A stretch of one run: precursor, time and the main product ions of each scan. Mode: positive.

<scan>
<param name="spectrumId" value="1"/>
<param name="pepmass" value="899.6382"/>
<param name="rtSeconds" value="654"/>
<MZ>81.033 87.046 99.085 117.093 145.089 175.135 176.143 200.126 203.133 226.958 229.151 233.176 258.169 261.176 262.182 287.192 291.223 319.220 417.261 475.300 533.343 591.380 707.478 765.516 823.544 881.594 897.160 899.641</MZ>
<i>5 100 6 23 26 12 7 18 37 7 17 5 9 26 4 4 6 6 10 6 9 9 4 5 8 4 7 27</i>
</scan>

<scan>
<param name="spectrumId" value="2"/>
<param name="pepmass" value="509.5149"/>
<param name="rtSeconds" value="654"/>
<MZ>158.970 226.219 253.272 254.253 255.258 271.282 281.302 282.285 283.183 283.287 299.311 300.315 310.313 507.348 509.512</MZ>
<i>8 13 15 87 10 16 5 100 5 9 16 9 5 10 5</i>
</scan>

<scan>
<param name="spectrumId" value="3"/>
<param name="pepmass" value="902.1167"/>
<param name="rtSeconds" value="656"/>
<MZ>87.046 117.093 145.091 157.127 200.127 203.132 204.134 216.928 229.148 233.180 258.170 261.174 287.193 319.221 341.206 359.212 417.260 475.289 533.337 591.388 649.434 689.461 765.497 824.544 899.139 899.636 900.141 902.115</MZ>
<i>40 2 3 4 7 16 2 2 2 3 2 5 2 2 4 2 3 3 2 2 3 2 2 2 5 9 7 100</i>
</scan>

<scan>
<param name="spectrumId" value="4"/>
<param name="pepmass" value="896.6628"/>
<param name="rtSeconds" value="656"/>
<MZ>81.033 87.046 99.082 101.099 115.080 117.093 145.090 157.127 175.134 200.124 203.133 216.927 226.961 229.145 233.180 258.172 261.175 319.214 320.222 341.201 359.216 417.255 475.298 591.390 649.429 766.528 881.597 896.664</MZ>
<i>8 100 7 4 5 21 10 12 12 14 49 4 4 10 16 12 17 13 4 8 4 11 4 4 6 4 4 6</i>
</scan>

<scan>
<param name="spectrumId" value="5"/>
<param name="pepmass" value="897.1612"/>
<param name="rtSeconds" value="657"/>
<MZ>81.033 87.046 88.049 99.083 117.093 145.089 157.128 175.137 200.126 203.132 204.137 216.931 229.149 233.180 234.181 258.169 261.177 287.201 319.223 417.253 457.294 475.299 533.334 591.381 707.473 897.166</MZ>
<i>8 100 6 4 21 15 4 8 21 30 4 3 9 8 4 7 12 3 5 10 3 4 4 8 4 6</i>
</scan>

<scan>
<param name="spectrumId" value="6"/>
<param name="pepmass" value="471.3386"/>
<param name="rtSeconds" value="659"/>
<MZ>80.950 469.377 471.338</MZ>
<i>6 4 100</i>
</scan>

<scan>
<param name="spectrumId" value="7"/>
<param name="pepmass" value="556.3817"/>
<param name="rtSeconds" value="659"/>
<MZ>80.950 87.045 89.061 115.964 133.089 158.968 177.118 216.927 226.956 299.067 553.360 553.857 554.382</MZ>
<i>41 60 24 26 51 97 27 74 100 70 56 60 29</i>
</scan>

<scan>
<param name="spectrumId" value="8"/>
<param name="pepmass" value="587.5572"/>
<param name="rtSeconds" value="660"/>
<MZ>158.970 474.316 585.617 587.559</MZ>
<i>3 3 3 100</i>
</scan>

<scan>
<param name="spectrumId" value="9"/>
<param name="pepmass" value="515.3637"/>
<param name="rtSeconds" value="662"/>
<MZ>90.977 158.966 469.327 513.419 515.365</MZ>
<i>11 7 7 5 100</i>
</scan>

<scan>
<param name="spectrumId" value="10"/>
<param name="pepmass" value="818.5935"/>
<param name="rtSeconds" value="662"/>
<MZ>87.046 99.080 115.078 117.092 157.126 158.130 177.121 215.169 226.956 233.181 371.243 815.052 815.506 815.564 816.078 818.593</MZ>
<i>18 23 11 10 100 10 16 25 20 8 11 38 14 14 12 10</i>
</scan>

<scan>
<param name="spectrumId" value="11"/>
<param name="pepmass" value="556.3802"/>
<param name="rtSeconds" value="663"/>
<MZ>73.030 80.949 87.046 90.978 158.967 177.116 216.928 218.927 226.958 327.209 355.077 553.351 553.857 554.350 554.443</MZ>
<i>75 45 39 40 100 42 100 64 51 39 39 89 72 39 56</i>
</scan>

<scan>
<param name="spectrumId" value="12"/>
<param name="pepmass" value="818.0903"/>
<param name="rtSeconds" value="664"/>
<MZ>87.047 99.080 117.094 157.126 158.133 175.136 177.123 206.144 215.168 226.959 233.178 235.164 295.199 814.556 815.049 815.556 816.046 818.085</MZ>
<i>11 15 22 100 7 15 9 9 26 7 14 9 7 32 48 34 13 8</i>
</scan>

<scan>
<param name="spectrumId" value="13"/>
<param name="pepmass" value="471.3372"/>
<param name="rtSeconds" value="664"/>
<MZ>80.949 90.977 469.322 469.397 471.339</MZ>
<i>5 6 6 6 100</i>
</scan>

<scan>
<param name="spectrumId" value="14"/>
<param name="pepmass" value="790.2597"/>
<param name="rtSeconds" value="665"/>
<MZ>149.049 167.059 181.076 223.069 225.046 237.084 238.086 239.089 281.054 285.014 297.089 299.067 300.066 301.064 355.076 356.078 357.073 359.035 360.034 361.034 371.107 372.107 373.086 415.043 429.098 430.089 445.136 788.541</MZ>
<i>8 13 7 28 9 79 22 9 7 19 11 63 22 7 100 32 20 42 24 8 35 12 8 10 24 11 9 7</i>
</scan>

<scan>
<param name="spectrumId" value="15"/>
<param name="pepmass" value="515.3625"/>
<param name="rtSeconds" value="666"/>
<MZ>69.048 90.977 158.967 226.959 469.328 513.420 515.364</MZ>
<i>4 9 8 8 5 5 100</i>
</scan>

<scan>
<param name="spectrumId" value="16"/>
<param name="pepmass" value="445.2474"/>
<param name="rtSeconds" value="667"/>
<MZ>90.978 107.970 158.970 399.240 443.302 443.345 445.249</MZ>
<i>9 5 6 22 19 25 100</i>
</scan>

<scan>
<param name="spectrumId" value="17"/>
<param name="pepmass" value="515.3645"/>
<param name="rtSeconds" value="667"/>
<MZ>107.972 158.967 469.319 513.435 515.364</MZ>
<i>6 9 4 7 100</i>
</scan>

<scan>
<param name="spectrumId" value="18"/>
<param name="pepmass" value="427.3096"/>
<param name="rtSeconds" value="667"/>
<MZ>90.979 158.969 222.979 226.956 427.309</MZ>
<i>25 18 5 18 100</i>
</scan>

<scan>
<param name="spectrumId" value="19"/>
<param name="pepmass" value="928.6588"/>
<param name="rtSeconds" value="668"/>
<MZ>81.032 87.046 88.050 115.080 117.093 145.090 157.127 175.137 200.125 203.132 204.136 229.148 233.179 261.178 319.217 417.250 476.295 765.498 928.654</MZ>
<i>9 100 4 5 17 20 11 10 14 35 6 5 9 10 10 6 4 5 18</i>
</scan>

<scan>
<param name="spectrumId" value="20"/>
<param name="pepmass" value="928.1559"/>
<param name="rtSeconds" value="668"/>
<MZ>81.032 87.045 88.049 99.082 101.097 117.092 145.089 157.126 175.135 200.125 203.132 204.136 229.147 258.168 261.175 319.219 417.261 705.464 881.595 925.662 928.156</MZ>
<i>7 100 8 13 6 14 21 14 16 14 44 14 22 15 16 13 10 6 7 7 25</i>
</scan>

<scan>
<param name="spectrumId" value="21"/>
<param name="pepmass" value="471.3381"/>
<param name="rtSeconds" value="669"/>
<MZ>90.977 158.967 471.337</MZ>
<i>5 6 100</i>
</scan>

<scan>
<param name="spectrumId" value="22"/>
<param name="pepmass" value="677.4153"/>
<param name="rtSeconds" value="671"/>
<MZ>226.955 607.400 664.466 675.460 677.422</MZ>
<i>9 7 5 24 100</i>
</scan>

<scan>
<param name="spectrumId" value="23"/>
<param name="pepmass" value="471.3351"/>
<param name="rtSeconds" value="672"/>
<MZ>80.949 135.004 469.345 471.337</MZ>
<i>6 6 5 100</i>
</scan>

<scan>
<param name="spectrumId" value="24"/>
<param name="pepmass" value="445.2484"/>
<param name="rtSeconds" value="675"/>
<MZ>90.977 107.969 158.965 226.955 341.200 399.246 400.246 443.306 443.340 445.248</MZ>
<i>6 8 8 6 5 23 7 14 14 100</i>
</scan>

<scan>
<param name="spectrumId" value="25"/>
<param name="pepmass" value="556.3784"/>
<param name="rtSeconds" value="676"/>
<MZ>87.043 90.979 133.091 158.968 163.003 216.926 226.956 327.214 553.365 553.853 554.370</MZ>
<i>39 35 33 100 21 64 71 33 34 28 21</i>
</scan>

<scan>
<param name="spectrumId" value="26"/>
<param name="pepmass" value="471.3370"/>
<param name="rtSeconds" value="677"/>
<MZ>73.030 158.967 469.382 471.337</MZ>
<i>5 5 5 100</i>
</scan>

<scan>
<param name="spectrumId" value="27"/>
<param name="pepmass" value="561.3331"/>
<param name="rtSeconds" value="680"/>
<MZ>140.978 158.965 282.283 310.314 515.326 516.338 558.511 559.387 559.523 561.334</MZ>
<i>3 5 10 16 9 4 7 68 100 94</i>
</scan>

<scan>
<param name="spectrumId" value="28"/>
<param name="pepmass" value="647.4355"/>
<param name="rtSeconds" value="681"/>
<MZ>87.046 117.093 158.965 175.135 200.128 226.957 417.254 505.346 533.336 546.191 647.437</MZ>
<i>10 7 10 6 5 11 8 6 6 5 100</i>
</scan>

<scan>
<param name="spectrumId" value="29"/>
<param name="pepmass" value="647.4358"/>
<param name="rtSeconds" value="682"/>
<MZ>87.044 158.967 203.132 226.955 359.209 452.287 621.425 642.807 645.437 647.436</MZ>
<i>11 10 5 13 4 5 6 4 4 100</i>
</scan>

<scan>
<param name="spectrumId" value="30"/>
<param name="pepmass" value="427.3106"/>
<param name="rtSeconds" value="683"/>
<MZ>90.978 107.970 158.967 427.308</MZ>
<i>31 5 33 100</i>
</scan>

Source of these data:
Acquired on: maXis
Method: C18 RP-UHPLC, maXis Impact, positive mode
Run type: blank
Tags: seed grants, leptospira
